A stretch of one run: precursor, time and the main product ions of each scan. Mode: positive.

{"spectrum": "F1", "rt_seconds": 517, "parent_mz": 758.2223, "msms": [[758.2191,100],[755.7859,1],[741.1879,1],[503.1061,13],[475.0007,1],[429.0881,9],[415.0358,5],[359.0279,1],[355.0688,5],[341.0164,6],[326.9653,1],[299.0610,3],[295.1051,1],[281.0504,14],[266.9992,1],[225.0414,1],[221.0836,3],[207.0324,1],[149.0441,1],[147.0647,1]]}

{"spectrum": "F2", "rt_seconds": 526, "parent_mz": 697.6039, "msms": [[697.6071,100],[637.4985,9],[637.3680,2],[637.3021,1],[600.4746,2],[600.4523,3],[582.5364,19],[568.4626,1],[348.3000,2],[307.3162,1],[307.1071,1],[242.3040,1],[194.1818,1],[59.0699,4],[59.0631,9]]}

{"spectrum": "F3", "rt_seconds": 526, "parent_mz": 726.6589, "msms": [[726.6574,100],[708.6804,2],[685.4427,38],[668.6255,4],[453.3749,7],[413.2712,6],[336.1339,11],[335.1244,11],[102.1267,1],[88.1126,39]]}

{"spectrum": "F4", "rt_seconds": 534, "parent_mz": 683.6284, "msms": [[683.6205,100],[666.5721,4],[666.4828,1],[666.4581,3],[665.7161,3],[665.6392,7],[623.3158,5],[579.5234,6],[578.5349,6],[554.3275,1],[545.2782,1],[521.3691,2],[517.7725,1],[498.2811,1],[466.4101,1],[466.3903,1],[413.2709,2],[410.3294,7],[409.3235,5],[383.3159,6],[353.2545,1],[88.1131,1],[59.0621,11]]}

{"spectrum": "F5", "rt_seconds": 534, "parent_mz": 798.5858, "msms": [[798.5837,10],[408.3047,2],[391.2838,100],[279.1599,8],[261.1500,5],[167.0342,6],[149.0223,17],[113.1303,2]]}

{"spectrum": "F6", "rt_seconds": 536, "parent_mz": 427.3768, "msms": [[427.3735,40],[410.2722,5],[364.9820,14],[344.9862,100],[339.0455,46],[337.8602,14],[323.0302,49],[322.9154,4],[297.2365,17],[296.9951,13],[262.9832,22],[203.1235,11],[185.1176,34],[171.1126,3],[167.1117,11],[104.9947,10]]}

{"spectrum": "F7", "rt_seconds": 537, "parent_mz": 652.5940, "msms": [[652.5878,100],[635.6528,1],[635.6228,5],[635.3705,5],[634.6379,32],[632.5946,2],[617.6349,4],[616.6068,1],[604.6177,2],[599.6497,2],[592.1820,1],[491.4178,2],[283.2705,3],[266.2684,2],[265.2758,8],[264.2680,5],[262.1063,3],[261.1045,1],[252.2750,2],[102.1290,1],[88.1137,3]]}

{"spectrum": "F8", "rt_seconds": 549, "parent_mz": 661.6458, "msms": [[661.6503,11],[644.6245,3],[626.6132,100],[360.3543,8],[346.3362,7]]}

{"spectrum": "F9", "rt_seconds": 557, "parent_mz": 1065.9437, "msms": [[1065.9388,22],[675.6642,27],[658.6354,4],[640.6273,72],[408.3102,4],[391.2843,100],[360.3521,4],[279.1588,7],[261.1479,3],[167.0337,3],[149.0233,10]]}

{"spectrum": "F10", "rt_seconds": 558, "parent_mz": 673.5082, "msms": [[664.6539,9],[656.6127,4],[638.6138,100],[358.3415,19]]}

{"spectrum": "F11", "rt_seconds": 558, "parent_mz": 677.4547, "msms": [[642.6342,100],[641.6304,51],[640.6259,3],[362.3585,6],[361.3554,14],[360.3512,9]]}

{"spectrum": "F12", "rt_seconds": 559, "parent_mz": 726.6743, "msms": [[726.6743,100],[685.4416,12],[239.1216,4],[88.1145,4],[69.0461,41]]}

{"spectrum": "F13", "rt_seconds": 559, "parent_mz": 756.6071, "msms": [[756.6044,100],[714.5917,3],[698.5691,1],[696.5845,41],[636.5244,2],[416.3141,2],[416.2959,1],[397.2880,2],[366.1382,1],[355.2506,7],[337.2413,19]]}

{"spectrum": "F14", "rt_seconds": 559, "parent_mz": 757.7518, "msms": [[755.1652,3],[715.5957,7],[697.6368,2],[697.5876,100],[696.5780,8],[636.5297,2],[416.3068,3],[413.2679,2],[398.2970,3],[397.2875,3],[360.3493,2],[356.2546,10],[355.2502,9],[338.2452,18],[337.2425,24],[100.1128,24]]}

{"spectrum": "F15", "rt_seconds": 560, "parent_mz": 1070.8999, "msms": [[1070.8933,100],[680.6196,95],[663.4525,5],[413.2656,84]]}

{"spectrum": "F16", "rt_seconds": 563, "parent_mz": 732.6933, "msms": [[732.6982,100],[696.5939,2],[645.5817,1],[337.2466,1],[88.1133,14]]}

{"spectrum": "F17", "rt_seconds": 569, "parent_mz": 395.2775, "msms": [[395.2755,100],[377.2386,4],[353.9426,21],[316.8520,2],[256.9718,2],[226.9844,1],[152.0365,1],[128.9519,2],[111.1371,1],[98.9756,1]]}

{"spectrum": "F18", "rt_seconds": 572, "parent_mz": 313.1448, "msms": [[313.1483,61],[282.9905,8],[271.9417,24],[269.0312,27],[226.9897,7],[205.0933,32],[205.0800,14],[149.0235,100],[121.0298,24],[91.0550,81]]}

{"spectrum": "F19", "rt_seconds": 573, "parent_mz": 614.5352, "msms": [[614.5310,100],[597.4647,6],[597.3983,11],[597.3715,5],[579.5355,90],[579.3846,19],[579.3707,10],[563.3436,17],[551.3146,4],[549.3446,10],[517.3441,4],[489.0558,4],[453.3916,19],[453.3753,4],[425.3631,10],[355.2856,11],[341.3066,28],[327.2547,4],[313.2701,17],[313.0454,4],[311.3036,6],[295.0262,22],[281.0169,13],[268.9823,6],[267.2571,4],[266.9991,7],[116.1434,4],[88.1127,85]]}

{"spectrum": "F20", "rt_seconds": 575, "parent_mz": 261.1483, "msms": [[220.0529,3],[201.0670,14],[201.0440,6],[201.0259,14],[200.0227,11],[178.0074,8],[177.0019,3],[160.0450,8],[160.0361,5],[160.0039,35],[159.9945,8],[159.9076,3],[159.0485,8],[159.0336,23],[158.9954,39],[158.0143,3],[153.0666,2],[141.0391,7],[141.0038,15],[140.9595,5],[140.0002,21],[120.0926,7],[116.9841,6],[114.0656,6],[99.9779,32],[98.9765,100],[97.9902,4]]}

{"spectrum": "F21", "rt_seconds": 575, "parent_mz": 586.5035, "msms": [[586.4965,100],[569.4120,12],[551.5135,36],[425.3586,32],[415.2575,10],[413.2639,16],[397.2939,18],[327.2569,5],[133.0900,7],[89.0615,3],[88.1134,48],[59.0643,5]]}

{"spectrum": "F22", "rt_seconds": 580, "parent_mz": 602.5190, "msms": [[602.5197,100],[600.4470,4],[585.4307,10],[584.5892,4],[542.2610,4],[537.2549,4],[483.3676,5],[441.3878,2],[441.3737,7],[441.3180,6],[440.3804,9],[427.3032,8],[413.3563,4],[385.3279,3],[384.3233,9],[217.1218,4],[212.1686,3],[212.1275,6],[212.1029,3],[195.1213,2],[103.1319,5],[102.1321,3],[88.1131,59]]}

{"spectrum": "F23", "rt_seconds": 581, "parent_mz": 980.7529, "msms": [[980.7533,27],[963.7294,100],[655.4938,11],[291.2320,8]]}

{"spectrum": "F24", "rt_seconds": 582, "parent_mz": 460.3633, "msms": [[460.3614,96],[425.3756,3],[383.3069,4],[363.3071,8],[355.2851,43],[327.2530,34],[299.2215,100],[299.1862,15],[298.2674,2],[271.1886,60],[155.1497,3],[155.1383,4],[127.1109,17],[109.1035,4],[99.0226,3],[95.0879,3],[69.0478,3],[57.0814,3],[57.0726,5]]}

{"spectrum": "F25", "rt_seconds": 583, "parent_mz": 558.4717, "msms": [[523.4869,9],[475.0236,4],[397.2945,6],[383.3218,36],[369.2935,29],[369.2597,56],[355.3027,4],[355.2815,69],[327.2528,7],[239.1700,3],[169.1217,10],[141.0868,5],[127.1108,9],[123.1216,4],[102.1350,4],[88.1126,100],[59.0639,24]]}

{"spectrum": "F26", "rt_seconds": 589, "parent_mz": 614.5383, "msms": [[614.5345,100],[597.5947,5],[597.4379,4],[597.3904,17],[597.3673,9],[579.5712,5],[579.5333,47],[579.3704,26],[563.3632,12],[563.3276,18],[551.2938,4],[549.3123,4],[475.9787,3],[453.3992,4],[453.3838,8],[425.3542,5],[355.2894,9],[341.3001,8],[313.2770,10],[309.0411,3],[299.0271,7],[285.0045,3],[281.0370,3],[281.0152,10],[268.9822,4],[266.9916,2],[252.9815,4],[88.1128,59]]}

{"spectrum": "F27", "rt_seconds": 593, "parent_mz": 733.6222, "msms": [[733.6180,100],[716.7112,1],[698.6896,4],[698.6710,5],[673.2498,5],[579.5249,5],[88.1151,3],[59.0623,8]]}

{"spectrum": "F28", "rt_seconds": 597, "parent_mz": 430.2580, "msms": [[413.1626,7],[384.3473,2],[369.9432,4],[369.8794,6],[344.9804,14],[333.2983,6],[310.1919,13],[297.1976,11],[151.0940,5],[102.1295,16],[89.1177,3],[88.1133,100]]}

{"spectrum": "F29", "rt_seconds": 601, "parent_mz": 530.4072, "msms": [[530.4036,46],[513.3685,5],[513.3381,9],[513.2230,4],[511.9289,3],[449.9769,3],[413.2607,4],[410.0086,4],[383.3130,3],[369.2979,33],[369.2605,68],[369.2262,7],[355.2816,100],[341.2662,48],[341.2336,27],[341.1921,3],[327.2520,45],[313.2417,4],[278.0327,3],[271.1911,7],[201.1442,3],[141.0918,4],[139.1257,2],[127.1112,9],[95.0869,4],[88.1126,21],[59.0624,4],[57.0734,6]]}

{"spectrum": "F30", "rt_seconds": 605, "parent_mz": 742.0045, "msms": [[742.0054,100],[706.6857,1],[659.9321,11],[577.8510,29],[576.8402,1],[524.4739,1]]}

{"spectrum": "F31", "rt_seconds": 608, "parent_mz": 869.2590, "msms": [[869.2599,100],[807.2202,1],[764.9338,4],[624.8217,2],[613.8918,12],[612.8995,5],[612.8806,12],[596.8898,1],[580.8193,2],[565.8065,18],[564.7999,37],[563.8018,4]]}

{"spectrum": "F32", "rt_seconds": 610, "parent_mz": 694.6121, "msms": [[694.6105,80],[677.5850,21],[579.5330,100],[485.4006,4],[471.3882,3],[457.3671,9],[417.3367,6],[407.2545,2],[265.2506,3],[247.2418,2],[219.1379,3],[205.1230,2],[191.1783,3],[153.0908,4]]}

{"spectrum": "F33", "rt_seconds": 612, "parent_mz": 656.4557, "msms": [[656.4592,32],[639.4450,5],[639.4187,13],[621.4241,31],[609.3898,10],[597.3395,20],[591.3824,100],[589.4904,9],[579.3353,42],[549.2940,25],[495.4349,11],[467.4005,4],[439.3899,16],[439.3806,30],[411.3372,12],[383.3173,8],[369.3531,11],[355.2781,9],[337.0883,5],[327.0631,17],[325.0538,6],[325.0381,8],[309.0661,7],[309.0426,46],[297.0144,25],[296.9945,3],[281.0146,19]]}

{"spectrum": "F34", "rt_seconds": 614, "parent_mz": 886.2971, "msms": [[886.2952,100],[614.8961,2],[613.8902,29],[612.8838,2],[582.8379,4],[581.8348,52],[580.8303,4]]}

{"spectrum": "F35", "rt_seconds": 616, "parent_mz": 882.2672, "msms": [[882.2616,100],[877.7255,10],[877.6837,3],[613.8800,1],[613.8620,1],[612.8872,4],[611.8735,7],[610.8708,12],[609.8593,9],[597.5283,1],[582.8340,2],[581.8492,1],[581.8286,2],[580.8267,9],[579.8523,1],[579.8173,13],[578.8149,16],[577.8111,13],[576.8010,1]]}

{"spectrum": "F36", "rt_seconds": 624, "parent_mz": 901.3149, "msms": [[901.3157,100],[613.8904,8],[612.8843,15],[611.8746,1],[598.8654,1],[597.8630,16],[596.8571,29],[595.8525,2]]}

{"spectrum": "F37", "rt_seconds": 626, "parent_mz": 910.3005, "msms": [[910.3009,100],[879.7223,1],[613.8814,1],[612.8804,3],[611.8757,6],[610.8713,11],[609.8632,13],[608.8578,15],[607.8503,20],[606.8463,22],[605.8400,16],[604.8426,1]]}

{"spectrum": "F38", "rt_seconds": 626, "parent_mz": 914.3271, "msms": [[914.3257,100],[911.3824,1],[614.8950,1],[613.8906,11],[612.8853,25],[611.8795,42],[610.8736,53],[609.8667,49],[608.8595,5]]}

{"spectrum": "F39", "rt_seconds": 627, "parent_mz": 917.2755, "msms": [[914.3943,4],[614.8967,16],[613.8907,76],[612.8839,100],[611.8798,25],[610.8955,4]]}

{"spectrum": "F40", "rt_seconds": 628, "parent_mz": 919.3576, "msms": [[919.3497,100],[916.3974,3],[615.9014,16],[614.8929,90],[613.8895,74],[612.8864,11]]}

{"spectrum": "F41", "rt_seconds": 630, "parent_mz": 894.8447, "msms": [[894.8440,100],[891.8710,3],[877.7260,19],[859.7287,15],[859.7032,37],[859.6672,3],[858.6898,3],[847.7424,4],[847.6924,14],[847.6487,15],[829.6642,34],[829.6345,10],[577.3871,10],[324.1079,2],[264.2837,3],[88.1127,23]]}

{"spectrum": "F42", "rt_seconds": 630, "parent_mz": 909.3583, "msms": [[907.4620,5],[906.3888,4],[614.8898,4],[612.8909,16],[611.8813,29],[610.8732,42],[609.9111,3],[609.8652,64],[608.8630,62],[607.8517,83],[606.8472,100],[605.8425,88],[604.8350,80],[603.8418,3],[603.8137,4]]}

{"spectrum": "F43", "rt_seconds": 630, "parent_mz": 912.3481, "msms": [[909.3542,2],[613.8920,12],[612.8863,30],[611.8771,55],[610.8731,71],[609.8668,90],[608.8604,100],[607.8537,91],[606.8470,7]]}

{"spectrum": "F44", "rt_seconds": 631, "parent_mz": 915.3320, "msms": [[915.3320,100],[614.8944,2],[613.8900,12],[612.8856,32],[611.8800,50],[610.8726,48],[609.8640,6]]}

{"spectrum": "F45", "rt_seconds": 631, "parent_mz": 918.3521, "msms": [[918.3464,100],[915.3868,3],[615.8971,2],[614.8974,25],[613.8897,92],[612.8848,25],[611.8925,4]]}

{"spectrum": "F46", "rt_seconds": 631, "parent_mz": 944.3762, "msms": [[944.3667,54],[918.3016,12],[918.2747,15],[615.9272,6],[614.9019,44],[613.8898,100],[612.8823,45],[611.8931,5]]}

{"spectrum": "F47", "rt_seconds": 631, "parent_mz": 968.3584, "msms": [[968.3538,100],[908.3519,41],[908.3016,19],[69.0467,9]]}

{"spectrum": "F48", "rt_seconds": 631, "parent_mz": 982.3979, "msms": [[982.4109,100],[924.3403,11],[924.3025,5],[924.2806,21],[923.3547,11],[923.3146,91],[922.3044,20],[922.2792,3],[88.1126,24]]}

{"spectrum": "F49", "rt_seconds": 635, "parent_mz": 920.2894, "msms": [[920.2896,100],[903.3535,11],[635.9372,1],[616.8997,1],[615.8948,28],[614.8932,22],[613.8898,8],[611.8582,1]]}

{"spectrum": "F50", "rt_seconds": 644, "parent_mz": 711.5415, "msms": [[711.5447,100],[597.4762,13]]}

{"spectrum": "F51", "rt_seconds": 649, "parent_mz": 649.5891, "msms": [[649.5919,100],[632.4348,1],[562.4293,1],[562.4072,6],[552.4808,1],[427.3669,1],[401.3310,2],[375.3295,1],[373.3351,2],[373.3042,6],[369.3534,16],[361.3083,10],[355.3406,2],[347.2935,1],[333.2758,4],[291.2358,1],[259.2805,1],[259.1509,1],[258.2815,1],[257.2312,1],[243.2150,1],[231.2132,1],[217.1902,1],[215.1846,1],[201.1633,1],[147.1182,1],[88.1152,1],[81.0703,1]]}

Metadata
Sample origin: Homo sapiens
Clinical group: epiretinal membrane
Method: positive mode
Material: vitreous body
Study: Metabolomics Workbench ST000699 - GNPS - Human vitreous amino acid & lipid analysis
